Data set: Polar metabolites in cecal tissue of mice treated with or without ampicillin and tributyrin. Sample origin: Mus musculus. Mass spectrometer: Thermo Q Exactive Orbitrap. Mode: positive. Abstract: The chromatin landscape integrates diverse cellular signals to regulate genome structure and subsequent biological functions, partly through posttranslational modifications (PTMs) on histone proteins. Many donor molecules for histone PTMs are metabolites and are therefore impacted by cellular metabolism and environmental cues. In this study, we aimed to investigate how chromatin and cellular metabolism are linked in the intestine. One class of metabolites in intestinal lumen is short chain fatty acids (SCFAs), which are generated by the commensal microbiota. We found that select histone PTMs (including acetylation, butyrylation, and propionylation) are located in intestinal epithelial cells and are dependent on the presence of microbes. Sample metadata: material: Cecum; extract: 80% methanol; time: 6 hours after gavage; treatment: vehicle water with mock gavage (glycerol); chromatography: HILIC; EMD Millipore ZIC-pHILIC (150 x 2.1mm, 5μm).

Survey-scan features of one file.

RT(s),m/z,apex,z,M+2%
861,217.118,1.7e5,-,-
861,58.065,1.3e5,-,-
861,132.065,1.0e5,-,-
861,119.058,9.8e4,-,-
861,188.128,9.7e4,-,-
861,302.135,7.6e4,-,-
861,207.159,7.1e4,-,-
861,150.058,6.8e4,-,-
861,195.123,6.6e4,-,-
861,773.077,5.7e5,1,29
861,523.049,2.7e5,1,18
861,539.022,1.2e5,1,22
861,789.050,6.8e4,1,30
861,648.062,5.6e4,-,-
863,162.076,6.9e5,1,6
863,157.080,6.0e5,-,-
863,266.123,5.1e5,1,-
863,133.080,1.6e5,-,-
863,201.054,1.5e5,-,-
863,185.032,1.4e5,-,-
863,163.978,1.4e5,-,-
863,172.116,1.3e5,-,-
863,220.118,1.3e5,-,-
863,218.102,1.0e5,-,-
863,398.033,1.0e5,-,-
863,100.050,9.4e4,-,-
863,329.148,9.2e4,-,-
863,101.034,9.1e4,-,-
863,157.074,8.7e4,-,-
863,151.061,6.8e4,-,-
863,258.075,5.6e4,-,-
863,300.192,5.5e4,-,-
863,795.060,9.5e4,1,25
863,508.105,6.3e4,1,13
863,811.033,5.7e4,1,32
865,148.004,3.7e5,-,-
865,169.058,2.6e5,-,-
865,102.091,1.9e5,-,-
865,117.066,1.9e5,-,-
865,168.029,1.8e5,-,-
865,146.980,1.7e5,-,-
865,103.086,1.7e5,-,-
865,231.098,1.3e5,-,-
865,222.097,1.0e5,-,-
865,118.122,8.5e4,-,-
865,60.056,7.3e4,-,-
865,288.107,7.0e4,-,-
865,211.108,6.6e4,-,-
867,198.076,3.1e5,-,-
867,169.986,1.1e5,-,-
867,276.119,7.9e4,-,-
867,288.119,7.3e4,-,-
867,79.043,7.1e4,-,-
867,185.960,6.9e4,-,-
867,168.077,6.9e4,-,-
867,134.058,6.3e4,-,-
867,98.071,6.0e4,-,-
867,263.074,5.8e4,-,-
867,172.072,5.7e4,-,-
867,146.165,5.6e4,-,-
867,269.107,5.6e4,-,-
869,155.043,7.1e5,-,-
869,130.159,3.9e5,-,-
869,144.982,3.9e5,-,-
869,250.051,3.4e5,1,-
869,106.086,2.9e5,-,-
869,116.034,2.8e5,-,-
869,272.172,2.7e5,-,-
869,244.166,2.4e5,-,-
869,171.017,2.2e5,-,-
869,175.108,1.6e5,-,-
869,276.167,1.4e5,-,-
869,95.060,1.3e5,-,-
869,363.187,1.0e5,-,-
869,74.023,1.0e5,-,-
869,175.144,8.7e4,-,-
869,195.088,8.2e4,-,-
869,329.193,8.1e4,-,-
869,84.081,7.2e4,-,-
869,102.066,6.5e4,-,-
869,129.138,5.7e4,-,-
869,139.050,5.5e4,-,-
871,365.105,4.6e5,1,-
871,246.156,4.0e5,1,-
871,151.035,2.3e5,-,-
871,234.077,2.0e5,-,-
871,189.098,1.7e5,-,-
871,84.056,8.5e4,-,-
871,101.107,6.1e4,-,-
871,301.187,5.8e4,-,-
871,126.055,5.7e4,-,-
871,64.016,5.4e4,-,-
873,233.113,4.5e5,1,-
873,381.079,2.9e5,1,-
873,116.082,2.1e5,-,-
873,136.590,1.9e5,-,-
873,122.081,1.8e5,-,-
873,204.134,1.4e5,-,-
873,163.071,1.1e5,-,-
873,214.099,1.1e5,-,-
